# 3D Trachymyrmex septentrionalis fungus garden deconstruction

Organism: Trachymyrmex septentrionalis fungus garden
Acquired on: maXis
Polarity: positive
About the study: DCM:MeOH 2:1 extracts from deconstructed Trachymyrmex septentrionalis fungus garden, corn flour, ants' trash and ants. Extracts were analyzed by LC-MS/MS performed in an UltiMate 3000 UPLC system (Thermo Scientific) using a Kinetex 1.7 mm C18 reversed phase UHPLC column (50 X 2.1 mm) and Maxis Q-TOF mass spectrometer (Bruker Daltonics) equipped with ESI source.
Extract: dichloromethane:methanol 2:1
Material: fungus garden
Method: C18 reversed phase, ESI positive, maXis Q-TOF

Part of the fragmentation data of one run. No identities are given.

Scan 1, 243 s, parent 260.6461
102.0934 5
107.0502 13
121.0679 6
126.0250 33
127.0336 37
149.0968 5
157.0658 6
170.0152 6
170.0760 24
171.1139 5
177.1278 18
185.0983 100
186.1057 48
187.1053 10
191.1437 13
229.0893 24
230.0949 22
235.1305 20

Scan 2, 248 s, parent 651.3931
147.0446 2
166.1571 2
177.0563 4
249.1098 2
268.0953 5
293.2199 2
336.0943 2
367.1138 3
451.2128 8
452.2112 2
593.3849 3
615.3782 2
616.3870 2
633.3763 20
634.3860 5
635.3796 2
649.3649 2
651.3923 100

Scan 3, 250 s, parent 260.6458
107.0512 27
121.0681 11
126.0275 27
135.0798 10
145.0495 19
152.0047 21
157.0675 12
170.0757 24
177.1253 36
185.0991 100
186.1044 19
187.0981 13
199.1143 23
202.1043 24
229.0930 32
235.1308 28
236.1399 10
259.1291 14

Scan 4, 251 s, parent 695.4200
147.0464 15
184.0829 6
196.1319 6
230.8782 5
258.0891 5
265.0975 6
306.1574 5
310.9953 7
324.2193 5
465.5476 7
495.2401 7
521.1112 6
622.0365 6
677.4035 8
677.4407 11
678.4288 10
679.4051 7
695.4168 100

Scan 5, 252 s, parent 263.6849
102.0794 7
102.0954 28
103.0998 6
123.1164 34
124.1233 9
128.1091 7
130.0355 6
145.0490 35
146.0571 8
156.9984 21
169.0907 6
175.0006 9
186.1107 8
202.1081 100
203.1133 9
228.0841 6
228.1313 7
245.1475 7

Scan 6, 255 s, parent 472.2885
99.0470 6
101.0252 12
102.0918 5
115.0390 4
123.1174 26
145.0500 11
159.0659 18
201.1105 8
216.1231 100
217.1252 9
218.1368 4
242.1372 4
258.1696 83
259.1733 11
275.1085 13
284.1873 5
457.2817 5
472.2934 12

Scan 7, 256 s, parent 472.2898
102.0937 18
115.0409 10
123.1164 33
145.0495 12
159.0656 43
201.1142 19
202.1101 27
216.1239 100
217.1253 13
258.1694 73
259.1762 9
275.1106 44
284.1849 10
324.2149 25
331.1851 12
371.2151 26
372.2204 10
457.2759 30

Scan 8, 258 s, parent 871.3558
177.0578 5
181.0514 2
205.0478 6
214.0803 2
217.1025 3
247.0502 3
251.1283 2
295.0356 2
353.0993 4
365.1052 2
422.1640 2
511.9988 2
581.2289 3
600.4087 2
622.0312 3
644.0265 5
672.2236 2
871.3503 100

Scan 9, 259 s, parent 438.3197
117.0358 9
145.0290 47
149.0600 9
175.0825 5
177.0557 99
178.0582 11
195.1387 19
201.0541 6
202.1079 10
298.2007 73
299.2045 11
307.0995 12
319.0644 5
325.1095 16
338.2313 100
339.2341 14
351.0848 21
438.3229 45

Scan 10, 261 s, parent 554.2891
95.0638 21
139.0505 12
145.0291 21
154.1328 28
168.1105 7
177.0540 21
186.0734 8
197.1198 10
198.1229 100
199.1240 13
213.0807 8
217.0726 9
239.1134 7
252.9626 7
261.0624 9
317.1024 8
365.1004 8
387.2665 19

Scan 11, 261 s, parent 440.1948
103.0406 5
117.0350 5
145.0302 46
149.0636 12
163.1108 8
177.0555 100
178.0595 10
233.0652 6
237.0945 5
293.0817 12
307.0962 11
321.1321 6
325.1092 35
326.1087 10
338.2341 6
351.0813 17
352.0912 9
438.3215 13

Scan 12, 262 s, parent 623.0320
287.9477 4
289.9448 6
290.9275 4
331.9533 10
351.9586 8
353.9562 4
393.9711 19
413.9762 13
415.9728 13
455.9864 19
457.9832 6
475.9944 25
477.9893 38
540.0065 93
541.0085 13
558.0175 33
559.0200 4
623.0321 100

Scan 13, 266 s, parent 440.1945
117.0344 7
145.0295 29
149.0601 4
177.0558 100
178.0584 12
308.0675 8
325.1073 7
351.0848 13
422.1564 5
440.1967 4

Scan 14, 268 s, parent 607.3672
101.0754 6
178.0590 4
197.1120 5
247.0854 5
283.1081 5
288.1619 8
307.1372 4
326.1377 5
378.1477 4
381.0524 4
407.1931 10
411.2679 4
451.2149 4
486.2711 4
549.3766 5
589.3750 11
605.3517 5
607.3676 100

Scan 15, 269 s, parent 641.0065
140.0679 6
148.9451 6
177.0582 21
221.0636 6
239.0759 8
269.0903 6
288.1324 7
296.0913 10
297.0930 12
331.2230 6
338.9495 7
406.0119 6
455.9910 7
542.0139 6
562.0129 8
602.0204 100
603.0198 10
625.3251 6

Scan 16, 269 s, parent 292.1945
95.0879 7
102.0935 32
108.0526 10
109.0638 7
123.1171 23
128.1097 6
131.0845 12
143.0893 8
145.0517 28
159.0678 6
173.1369 9
191.0757 6
202.1084 100
203.1098 9
216.1239 47
217.1215 12
229.1276 6
245.1484 11

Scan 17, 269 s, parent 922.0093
163.0400 6
180.1008 8
211.0893 6
233.0560 7
242.1485 7
248.1127 7
254.1380 6
261.1535 6
268.0947 6
303.0801 6
305.1144 6
368.2236 6
469.3898 6
502.7268 7
508.9736 7
622.0294 12
801.3906 7
922.0131 100

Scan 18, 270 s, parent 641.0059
145.0311 8
147.0481 9
177.0570 38
178.0533 11
231.0860 4
297.0952 8
323.0963 6
325.1082 9
351.0783 5
367.1914 5
439.1864 5
518.0018 8
539.9969 6
582.0327 9
602.0235 100
603.0264 16
604.0380 5
641.0020 13

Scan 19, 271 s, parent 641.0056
145.0351 9
147.0446 21
164.0811 10
175.0367 9
177.0556 74
244.1231 11
251.1024 8
268.1010 8
291.0680 9
294.1789 8
324.1739 9
439.1836 12
453.1185 9
540.0104 15
602.0172 100
603.0226 24
639.3234 14
641.0030 22

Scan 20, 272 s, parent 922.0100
115.0910 7
136.0734 8
181.1210 7
188.0371 7
198.1380 9
201.1208 15
211.1499 7
213.1191 12
214.1300 7
268.1639 7
301.0486 11
332.1106 7
339.1985 7
417.2388 8
497.2840 7
790.0126 7
863.4935 8
922.0148 100

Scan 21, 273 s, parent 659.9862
117.0366 5
145.0290 20
146.0289 5
147.0461 7
149.0601 8
177.0313 7
177.0555 100
178.0599 15
256.0611 9
298.1125 5
308.0660 6
323.0946 8
324.1017 5
325.1088 7
422.1617 6
439.1859 15
602.0237 12
603.0203 5

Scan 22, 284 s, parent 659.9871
145.0303 34
177.0558 100
178.0647 8
227.0817 8
248.1264 9
281.1383 8
308.0708 8
323.0909 7
325.1092 14
351.0953 10
351.2063 13
422.1541 8
439.1826 21
540.0187 7
602.0223 19
615.2446 7
622.0415 8
659.9774 7

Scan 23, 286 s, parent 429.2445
117.0049 7
133.0440 7
133.0668 10
135.1216 7
159.0636 9
197.0327 6
202.1090 13
203.1081 7
216.1235 12
231.0855 56
232.0892 9
233.0884 12
268.2107 7
275.1678 7
331.2036 7
411.2322 12
427.2513 8
429.2466 100

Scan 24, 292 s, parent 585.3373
115.0405 4
123.1193 13
159.0660 10
177.0538 3
202.1090 10
216.1230 100
217.1277 14
371.2151 8
558.0150 4

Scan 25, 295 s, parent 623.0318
287.9478 6
289.9452 6
290.9256 5
331.9532 12
351.9609 11
373.9650 5
393.9695 25
395.9666 5
413.9756 17
415.9725 14
455.9878 20
457.9825 7
475.9933 24
477.9888 40
540.0060 100
541.0088 12
558.0160 36
623.0324 93

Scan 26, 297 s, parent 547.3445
305.1574 4
363.1628 50
364.1666 7
471.3245 4
472.3304 2
489.3455 4
529.3341 66
530.3386 19
547.3444 100

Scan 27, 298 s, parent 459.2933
217.1031 5
275.1100 100
276.1147 11
335.1873 4
353.2065 4
383.2816 4
441.2815 94
442.2878 18
459.2908 60

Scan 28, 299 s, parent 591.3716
349.1825 2
407.1869 21
408.1898 3
515.3514 2
533.3734 3
573.3622 40
574.3630 12
575.3633 3
591.3710 100

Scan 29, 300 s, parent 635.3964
331.1887 1
365.1692 1
451.2158 10
452.2211 2
559.3713 1
560.3785 1
577.3931 3
578.4044 1
617.3860 24
618.3877 8
619.3943 2
633.3826 1
635.3967 100

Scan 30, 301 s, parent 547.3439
305.1588 4
363.1626 53
364.1670 8
365.1651 2
471.3298 3
489.3428 6
529.2600 2
529.3345 64
530.3391 20
531.3413 8
547.3456 100

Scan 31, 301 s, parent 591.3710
349.1831 2
407.1867 20
408.1926 5
515.3545 3
516.3547 1
533.3625 4
573.3607 37
574.3633 12
575.3667 2
591.3702 100

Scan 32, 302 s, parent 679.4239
113.0759 1
133.0810 1
177.0602 2
349.1649 1
349.2033 2
365.1667 1
367.1759 1
495.2366 4
496.2418 1
621.4120 2
622.0211 2
622.4178 1
630.3225 1
661.4139 16
662.4150 6
663.4216 1
677.4102 1
679.4218 100

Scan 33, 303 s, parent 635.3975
451.2158 10
452.2228 2
559.3827 2
577.3938 3
578.3882 1
617.3867 29
618.3905 9
619.3997 1
635.3977 100

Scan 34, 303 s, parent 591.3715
177.0564 3
202.1111 2
239.1378 2
240.1353 2
269.1913 2
285.1468 2
302.1817 2
336.0774 2
349.1835 5
389.1702 2
407.1882 15
408.1886 4
515.3719 3
533.3569 7
534.3671 4
573.3625 36
574.3649 9
591.3707 100

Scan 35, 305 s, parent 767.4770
154.0244 3
177.0518 12
257.0946 3
333.2018 5
335.1740 3
337.1741 3
353.1579 5
367.1793 4
371.2231 3
383.2314 4
398.9511 3
430.2600 3
453.2010 3
541.0892 3
548.8795 4
749.4514 6
751.4517 3
767.4695 100

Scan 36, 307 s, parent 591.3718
201.1278 2
202.1072 2
216.1255 1
231.0526 1
281.1777 1
287.1190 1
349.1845 2
365.1929 1
380.3244 2
389.1738 1
407.1871 24
408.1907 3
515.3604 2
533.3609 8
534.3685 2
573.3546 3
589.3520 2
591.3719 100

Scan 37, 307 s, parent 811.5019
119.0497 3
142.0641 2
176.1217 2
191.0924 2
197.1344 2
218.1200 2
220.1054 2
267.1726 2
333.1862 3
335.2063 2
383.1615 2
402.0989 2
421.1970 2
459.1537 2
501.3459 3
606.9384 2
793.4781 4
811.5042 100

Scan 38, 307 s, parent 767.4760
163.1174 3
177.0543 4
213.1251 3
333.1992 11
334.2062 8
335.2103 7
453.1886 100
454.1934 58
455.1915 19
459.2409 3
767.4719 43

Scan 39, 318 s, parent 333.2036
99.0464 2
102.0917 4
120.0534 2
123.1202 6
135.0898 2
143.0882 3
145.0527 9
146.1079 2
156.1052 2
176.1432 3
202.1068 12
216.1249 3
273.1315 3
277.0887 2
282.0796 3
285.1783 2
331.2043 5
333.2035 100

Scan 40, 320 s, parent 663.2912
137.1351 3
147.1147 4
155.0097 3
263.2342 5
333.2043 20
334.2080 8
335.2192 6
337.2726 100
338.2413 4
338.2771 20
339.2807 6
347.1818 5
349.1696 7
355.1860 8
367.1747 13
368.1816 4
602.0239 6
622.0225 3

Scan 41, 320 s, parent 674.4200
142.0215 4
186.0702 7
201.0932 21
202.1017 5
245.0833 100
246.0871 21
247.0855 5
261.1100 6
333.2004 3
347.1827 9
349.1936 5
367.1766 4

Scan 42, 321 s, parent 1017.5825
231.0539 7
265.0751 20
269.0685 7
283.0851 100
284.0893 13
287.0790 8
295.0851 25
299.0796 7
301.0965 15
347.1516 13
365.1629 81
366.1677 20
383.1739 60
384.1774 12
585.2754 8
603.2843 14
691.3716 20
692.3743 9

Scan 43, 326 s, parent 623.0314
269.9361 5
287.9474 4
289.9439 6
291.9393 4
331.9532 13
351.9594 9
393.9701 23
413.9762 13
415.9717 11
455.9864 18
457.9812 5
475.9929 21
477.9897 35
478.9857 5
540.0054 100
541.0095 12
558.0164 32
623.0319 96

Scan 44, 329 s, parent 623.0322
283.0182 5
289.9435 7
291.9380 4
331.9523 9
351.9594 6
393.9697 22
395.9630 5
413.9760 12
415.9726 13
455.9858 17
457.9818 6
475.9923 22
477.9879 34
540.0054 96
541.0087 11
558.0157 28
559.0196 4
623.0319 100

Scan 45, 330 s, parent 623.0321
283.0187 5
289.9425 5
331.9517 10
333.9492 5
351.9593 9
353.9534 5
393.9703 20
413.9771 14
415.9721 13
455.9868 18
457.9816 6
475.9927 20
477.9884 40
478.9890 5
540.0059 100
541.0073 12
558.0169 31
623.0323 96

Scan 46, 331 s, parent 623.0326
269.9360 4
289.9427 7
331.9526 9
351.9596 10
353.9558 5
393.9701 19
413.9765 16
415.9720 13
455.9867 20
457.9837 5
475.9936 22
477.9882 39
478.9863 4
540.0059 100
541.0081 12
558.0157 33
559.0201 4
623.0315 100

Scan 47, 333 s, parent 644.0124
331.1882 100
332.1899 26
333.2060 9
335.2202 28
352.0553 4
363.2105 4
602.0181 4
644.0115 8

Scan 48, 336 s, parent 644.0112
331.1873 100
332.1898 19
333.2025 60
334.2058 12
335.2183 31

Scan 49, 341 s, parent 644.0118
153.0912 6
179.1445 5
247.1587 5
263.2430 6
331.1881 5
333.2035 100
334.2107 13
334.2675 6
335.2124 34
336.2295 7
346.2272 6
361.1965 11
362.1982 6
367.1797 10
376.0740 7
602.0187 10
603.0193 7
644.0034 14

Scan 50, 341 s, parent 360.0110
123.1157 76
145.0494 52
171.1100 52
185.9900 44
189.0036 42
202.1101 94
233.1584 44
278.1495 46
302.1880 44
329.1607 42
335.1590 100
340.2927 52
349.1737 43

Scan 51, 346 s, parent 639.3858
331.1870 100
332.1910 17
333.2013 12

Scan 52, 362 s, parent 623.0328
269.9379 4
289.9432 5
290.9260 4
329.9584 4
331.9537 10
351.9611 7
393.9703 17
413.9759 13
415.9712 12
455.9870 17
457.9844 6
475.9950 22
477.9886 34
540.0061 88
541.0075 9
558.0159 26
623.0321 100

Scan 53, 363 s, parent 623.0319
269.9383 4
289.9435 5
291.9405 4
331.9545 8
351.9608 8
393.9701 19
413.9771 12
415.9717 13
455.9865 18
457.9861 6
475.9954 20
477.9887 36
478.9866 4
540.0062 96
541.0100 11
558.0176 33
559.0229 4
623.0326 100

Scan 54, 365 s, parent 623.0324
289.9438 7
331.9536 8
351.9601 7
353.9541 5
393.9699 22
395.9651 4
413.9763 13
415.9743 14
455.9863 18
457.9839 6
475.9926 23
477.9890 38
478.9854 4
540.0056 99
541.0109 12
558.0165 36
559.0169 5
623.0323 100

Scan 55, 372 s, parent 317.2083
99.0481 6
105.0741 6
107.0524 14
112.1151 6
151.1531 7
163.1141 7
186.0968 7
197.0896 7
202.1052 5
213.1274 8
217.1143 5
245.1384 6
252.0879 6
260.0638 16
261.0682 6
310.1707 6
315.1656 10
317.2072 100

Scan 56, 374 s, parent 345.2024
103.0312 4
107.0913 5
129.1098 4
133.0966 5
139.0358 6
145.0518 4
175.1210 4
192.0086 5
202.1097 13
235.1703 6
240.2273 7
317.2041 6
345.2025 100

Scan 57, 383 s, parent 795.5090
103.0436 1
177.1116 1
184.0693 1
235.1133 1
259.1636 1
317.2078 2
339.1979 1
497.2838 3
498.2895 3
499.3010 1
499.3300 1
501.3247 1
503.2234 1
627.3190 1
627.3405 1
737.4939 2
738.4890 1
795.5081 100

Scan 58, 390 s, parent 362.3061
102.0947 69
103.0987 11
123.1197 31
136.0535 11
145.0542 8
202.1095 30
204.1249 6
211.1063 6
216.1281 8
283.2663 100
284.2679 20
285.1927 7
302.2010 54
303.2108 16
309.2852 6
340.3242 89
341.3252 21
345.2064 6

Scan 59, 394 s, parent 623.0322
289.9420 5
290.9288 5
291.9369 5
331.9520 14
351.9601 9
353.9541 5
393.9691 22
413.9762 14
415.9720 16
455.9871 19
457.9803 7
475.9926 24
477.9890 39
478.9876 5
540.0051 100
541.0091 13
558.0153 33
623.0308 98

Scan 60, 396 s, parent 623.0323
289.9442 8
331.9532 13
333.9494 5
351.9614 8
353.9583 5
393.9692 21
395.9688 5
413.9766 16
415.9722 14
455.9876 22
457.9850 5
475.9934 24
477.9886 41
478.9852 5
540.0065 100
541.0085 12
558.0179 32
623.0331 82
